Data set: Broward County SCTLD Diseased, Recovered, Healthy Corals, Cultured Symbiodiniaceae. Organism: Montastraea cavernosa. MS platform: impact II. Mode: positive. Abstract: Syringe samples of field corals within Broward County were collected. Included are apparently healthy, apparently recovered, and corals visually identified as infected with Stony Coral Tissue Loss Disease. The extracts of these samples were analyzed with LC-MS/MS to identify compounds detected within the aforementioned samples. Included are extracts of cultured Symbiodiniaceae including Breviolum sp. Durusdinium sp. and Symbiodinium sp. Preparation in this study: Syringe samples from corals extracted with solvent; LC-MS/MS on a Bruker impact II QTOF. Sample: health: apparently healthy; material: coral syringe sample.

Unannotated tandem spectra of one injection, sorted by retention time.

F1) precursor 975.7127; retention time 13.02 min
116.1067|999; 975.7106|991; 104.1066|937; 482.3608|831; 494.3602|600; 184.0743|92; 490.3748|73; 972.7260|40.

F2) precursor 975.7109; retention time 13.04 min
116.1067|999; 104.1066|981; 975.7126|873; 482.3609|782; 494.3621|554; 184.0734|100; 490.3746|44.

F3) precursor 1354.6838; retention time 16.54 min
669.3311|999; 686.3565|559; 1354.6792|152; 691.3118|51.

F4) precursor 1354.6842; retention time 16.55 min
669.3312|999; 686.3571|463; 1354.6781|137; 691.3134|53.

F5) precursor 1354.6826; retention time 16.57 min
669.3303|999; 686.3563|556; 1354.6804|165; 691.3133|57.

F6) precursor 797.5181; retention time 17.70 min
184.0737|999; 333.2424|183; 795.6074|104; 262.2538|91; 635.4686|47; 159.1180|44; 119.0857|44; 91.0541|36; 104.1066|35; 131.0855|34.

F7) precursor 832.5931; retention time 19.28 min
832.5907|999; 104.1069|573; 786.5511|315; 276.1469|52.

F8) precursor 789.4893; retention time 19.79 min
789.4881|999; 184.0738|804; 337.0828|479; 479.1660|447; 383.0880|267; 311.1031|260; 369.1090|239; 355.0927|204; 447.1406|202; 757.4618|188; 323.0677|162; 309.0884|150; 339.0976|123; 365.0756|75; 387.1205|75; 277.0627|56; 86.0960|33.

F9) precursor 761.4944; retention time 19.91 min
184.0737|999; 761.4927|227; 729.4661|173; 387.1183|129; 355.0946|115; 311.1031|79; 86.0964|34.

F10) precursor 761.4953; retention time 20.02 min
184.0734|999; 387.1186|381; 729.4688|296; 355.0923|221; 761.4922|216; 327.0987|110; 419.1440|88.

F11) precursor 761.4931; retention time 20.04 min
184.0738|999; 387.1198|632; 729.4677|541; 761.4939|295; 355.0927|276; 327.0985|188; 311.1033|120; 341.1139|46; 97.1004|43.

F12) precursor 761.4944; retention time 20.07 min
184.0738|999; 387.1198|713; 729.4683|616; 355.0925|296; 761.4926|270; 369.1087|202; 327.0992|185; 86.0968|49.

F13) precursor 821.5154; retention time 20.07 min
184.0734|999; 821.5132|278; 383.0873|157; 789.4873|138; 415.1150|78; 387.1183|48; 355.0933|40.

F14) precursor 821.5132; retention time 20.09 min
184.0735|999; 821.5143|252; 383.0877|121; 789.4938|87; 104.1069|63; 415.1133|53; 86.0958|41.

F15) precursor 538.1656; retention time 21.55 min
262.2533|999; 281.0516|501; 518.4919|445; 299.0622|351; 147.0655|238; 519.4952|224; 282.0525|204; 149.0451|197; 73.0462|157; 503.1070|123; 94.0651|122; 250.2528|72; 326.9661|60; 500.4825|55; 415.0361|55; 221.0849|54; 344.9777|51; 521.1361|49; 225.0432|49; 95.0854|42; 167.0556|40; 223.0650|35; 239.0963|32; 81.0695|31; 256.2638|31; 265.0206|31; 119.0862|31.

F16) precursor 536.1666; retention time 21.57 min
262.2537|999; 518.4924|456; 281.0517|397; 299.0624|317; 147.0656|187; 536.1647|185; 149.0450|175; 519.4962|160; 73.0465|105; 503.1077|98; 282.0525|93; 250.2537|70; 326.9671|67; 344.9799|62; 94.0653|61; 221.0852|57; 415.0366|52; 223.0644|45; 341.0189|35; 167.0563|35.

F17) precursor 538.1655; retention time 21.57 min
262.2535|999; 281.0515|456; 518.4923|427; 299.0622|395; 147.0658|269; 149.0450|239; 73.0463|206; 519.4957|200; 282.0524|183; 94.0649|112; 503.1080|109; 250.2536|69; 225.0447|66; 221.0849|60; 326.9665|59; 344.9770|58; 167.0557|54; 415.0381|53; 521.1368|51; 500.4835|45; 239.0954|38; 81.0694|37; 341.0184|35; 359.0287|31.

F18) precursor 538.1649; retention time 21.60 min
262.2533|999; 518.4924|452; 281.0514|397; 299.0626|339; 519.4968|223; 147.0657|208; 149.0451|186; 73.0464|155; 282.0521|147; 94.0651|121; 503.1073|91; 250.2540|72; 221.0847|62; 167.0557|56; 344.9758|56; 415.0374|52; 521.1355|52; 225.0434|48; 538.1642|47; 95.0853|44; 536.1670|41; 109.1010|33; 81.0695|31.

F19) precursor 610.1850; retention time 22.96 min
355.0704|999; 73.0463|872; 610.1835|654; 221.0847|610; 266.9994|560; 281.0517|463; 147.0657|421; 285.0103|382; 149.0451|317; 299.0622|317; 239.0955|250; 400.9847|174; 326.9670|83; 418.9954|72; 344.9778|61; 207.0327|59; 167.0559|56; 225.0431|53; 577.1260|48; 415.0374|43; 371.1018|40.

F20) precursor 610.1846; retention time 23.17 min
355.0703|999; 73.0463|917; 610.1828|725; 221.0847|615; 266.9997|525; 285.0103|462; 281.0513|439; 147.0655|435; 149.0451|373; 299.0623|343; 239.0954|313; 400.9854|154; 167.0554|73; 418.9968|71; 326.9669|63; 344.9777|61; 225.0434|61; 577.1271|56; 371.1015|34.

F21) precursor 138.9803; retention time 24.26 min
113.9636|999; 131.9298|416; 72.9369|98.
